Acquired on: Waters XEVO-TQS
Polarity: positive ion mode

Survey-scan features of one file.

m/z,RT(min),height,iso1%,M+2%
150.040,3.49,3.5e6,-,-
98.260,3.49,3.4e6,-,-
130.006,3.49,2.9e6,-,-
95.380,3.49,2.8e6,-,-
87.955,3.51,3.9e6,-,-
170.970,3.51,3.3e6,-,-
115.925,3.51,3.2e6,-,-
117.525,3.51,2.9e6,-,-
143.191,3.53,3.5e6,-,-
226.718,3.53,3.4e6,-,-
118.165,3.53,3.4e6,-,-
300.772,3.54,3.7e6,-,-
143.896,3.54,3.5e6,-,-
128.214,3.54,3.4e6,-,-
227.166,3.54,3.0e6,-,-
193.307,3.54,2.8e6,-,-
150.168,3.56,3.8e6,-,-
193.948,3.56,3.5e6,-,-
112.981,3.56,3.2e6,-,-
226.782,3.58,2.5e6,-,-
128.086,3.59,3.9e6,-,-
198.940,3.59,3.5e6,-,-
142.295,3.59,3.2e6,-,-
198.812,3.61,3.8e6,-,-
178.650,3.61,3.3e6,-,-
282.787,3.61,3.0e6,-,-
226.974,3.61,2.9e6,-,-
219.038,3.61,2.5e6,-,-
301.156,3.63,3.8e6,-,-
199.068,3.63,3.4e6,-,-
87.827,3.63,3.3e6,-,-
180.378,3.63,3.1e6,-,-
193.884,3.63,2.9e6,-,-
199.196,3.64,3.1e6,-,-
119.318,3.66,3.9e6,-,-
111.317,3.66,3.6e6,-,-
133.847,3.66,3.0e6,-,-
119.062,3.66,2.8e6,-,-
226.846,3.66,2.7e6,-,-
150.040,3.66,2.6e6,-,-
104.084,3.68,3.6e6,-,-
200.220,3.68,3.5e6,-,-
129.942,3.68,3.2e6,-,-
140.951,3.68,3.2e6,-,-
97.684,3.68,3.2e6,-,-
150.104,3.68,3.0e6,-,-
104.212,3.68,3.0e6,-,-
177.370,3.69,3.9e6,-,-
132.951,3.69,3.9e6,-,-
98.324,3.69,3.6e6,-,-
199.132,3.69,3.5e6,-,-
141.015,3.69,3.0e6,-,-
132.183,3.71,3.5e6,-,-
282.659,3.71,3.3e6,-,-
102.036,3.71,3.2e6,-,-
149.976,3.73,3.4e6,-,-
141.399,3.73,3.1e6,-,-
164.313,3.73,2.6e6,-,-
58.449,3.74,3.0e6,-,-
199.324,3.74,2.7e6,-,-
143.768,3.76,3.5e6,-,-
218.782,3.76,3.0e6,-,-
85.139,3.76,2.9e6,-,-
99.988,3.76,2.9e6,-,-
101.716,3.78,3.1e6,-,-
97.236,3.81,3.8e6,-,-
118.934,3.81,3.3e6,-,-
87.699,3.81,3.2e6,-,-
140.759,3.81,3.2e6,-,-
179.162,3.81,3.1e6,-,-
144.728,3.83,3.9e6,-,-
183.451,3.83,3.8e6,-,-
180.378,3.83,3.7e6,-,-
121.302,3.83,3.7e6,-,-
140.887,3.83,3.5e6,-,-
127.830,3.83,3.4e6,-,-
59.345,3.83,3.2e6,-,-
178.842,3.84,3.8e6,-,-
227.230,3.84,3.3e6,-,-
178.650,3.84,3.2e6,-,-
162.265,3.84,3.0e6,-,-
165.273,3.86,3.4e6,-,-
123.606,3.86,3.2e6,-,-
103.956,3.88,3.3e6,-,-
140.951,3.88,3.0e6,-,-
227.038,3.89,2.6e6,-,-
129.814,3.91,3.7e6,-,-
60.497,3.91,2.9e6,-,-
145.176,3.93,3.6e6,-,-
194.012,3.93,3.1e6,-,-
177.370,3.94,3.7e6,-,-
99.860,3.94,3.3e6,-,-
117.717,3.94,3.2e6,-,-
104.084,3.94,3.0e6,-,-
103.764,3.94,3.0e6,-,-
128.150,3.96,3.9e6,-,-
148.376,3.96,3.8e6,-,-
87.891,3.98,3.7e6,-,-
128.214,3.98,3.4e6,-,-
117.461,3.98,3.4e6,-,-
282.595,3.98,3.4e6,-,-
127.574,3.98,3.0e6,-,-
102.100,3.98,3.0e6,-,-
112.917,3.99,3.9e6,-,-
98.324,3.99,3.5e6,-,-
226.718,3.99,3.5e6,-,-
218.717,3.99,3.2e6,-,-
124.182,3.99,2.9e6,-,-
118.229,3.99,2.7e6,-,-
300.580,4.01,3.8e6,-,-
121.302,4.01,3.6e6,-,-
115.733,4.01,3.0e6,-,-
140.631,4.01,3.0e6,-,-
117.653,4.03,3.6e6,-,-
282.915,4.03,3.4e6,-,-
87.763,4.03,3.3e6,-,-
143.896,4.03,3.1e6,-,-
190.939,4.03,2.7e6,-,-
115.989,4.04,3.7e6,-,-
111.317,4.04,3.7e6,-,-
198.812,4.04,3.6e6,-,-
129.686,4.04,2.9e6,-,-
144.600,4.04,2.7e6,-,-
129.942,4.04,2.7e6,-,-
127.766,4.06,3.7e6,-,-
56.016,4.06,3.2e6,-,-
194.204,4.06,3.1e6,-,-
85.203,4.06,2.7e6,-,-
140.567,4.08,3.2e6,-,-
199.004,4.09,3.8e6,-,-
143.639,4.09,3.2e6,-,-
282.723,4.09,3.2e6,-,-
198.748,4.11,3.7e6,-,-
142.615,4.11,3.7e6,-,-
165.273,4.11,3.3e6,-,-
123.606,4.13,3.6e6,-,-
61.201,4.13,3.6e6,-,-
133.847,4.13,3.4e6,-,-
103.956,4.13,3.4e6,-,-
102.036,4.13,3.0e6,-,-
178.778,4.13,2.9e6,-,-
124.182,4.14,3.2e6,-,-
144.024,4.14,3.0e6,-,-
226.974,4.14,2.8e6,-,-
88.147,4.16,3.5e6,-,-
198.940,4.16,3.4e6,-,-
112.789,4.16,3.1e6,-,-
144.152,4.16,3.1e6,-,-
301.156,4.16,3.0e6,-,-
141.143,4.16,2.8e6,-,-
140.375,4.18,3.8e6,-,-
123.670,4.18,3.6e6,-,-
119.062,4.18,3.1e6,-,-
118.742,4.18,2.9e6,-,-
87.699,4.18,2.7e6,-,-
85.011,4.18,2.6e6,-,-
149.784,4.19,3.8e6,-,-
115.861,4.19,3.6e6,-,-
85.139,4.19,3.5e6,-,-
143.703,4.21,3.8e6,-,-
183.451,4.21,3.8e6,-,-
118.806,4.21,3.5e6,-,-
128.278,4.21,2.6e6,-,-
141.015,4.23,3.4e6,-,-
130.070,4.23,3.4e6,-,-
145.112,4.23,3.3e6,-,-
112.981,4.24,3.4e6,-,-
87.635,4.24,3.3e6,-,-
163.353,4.24,3.2e6,-,-
124.118,4.24,3.1e6,-,-
74.322,4.26,3.9e6,-,-
102.164,4.26,3.0e6,-,-
118.229,4.28,3.8e6,-,-
144.856,4.28,3.7e6,-,-
200.220,4.28,3.4e6,-,-
144.536,4.28,3.2e6,-,-
143.832,4.28,3.2e6,-,-
179.226,4.28,3.1e6,-,-
191.003,4.28,3.0e6,-,-
181.979,4.28,2.9e6,-,-
56.080,4.28,2.9e6,-,-
148.376,4.29,3.8e6,-,-
282.851,4.29,3.7e6,-,-
102.100,4.29,3.5e6,-,-
141.079,4.29,3.2e6,-,-
55.952,4.29,3.0e6,-,-
102.036,4.31,3.2e6,-,-
133.719,4.33,3.1e6,-,-
162.329,4.36,3.8e6,-,-
98.196,4.36,3.5e6,-,-
99.284,4.36,3.5e6,-,-
144.600,4.36,3.4e6,-,-
123.670,4.36,3.2e6,-,-
178.778,4.38,3.6e6,-,-
282.787,4.38,3.1e6,-,-
133.911,4.38,3.1e6,-,-
129.942,4.39,3.7e6,-,-
142.295,4.39,3.6e6,-,-
116.053,4.39,3.0e6,-,-
100.052,4.39,2.9e6,-,-
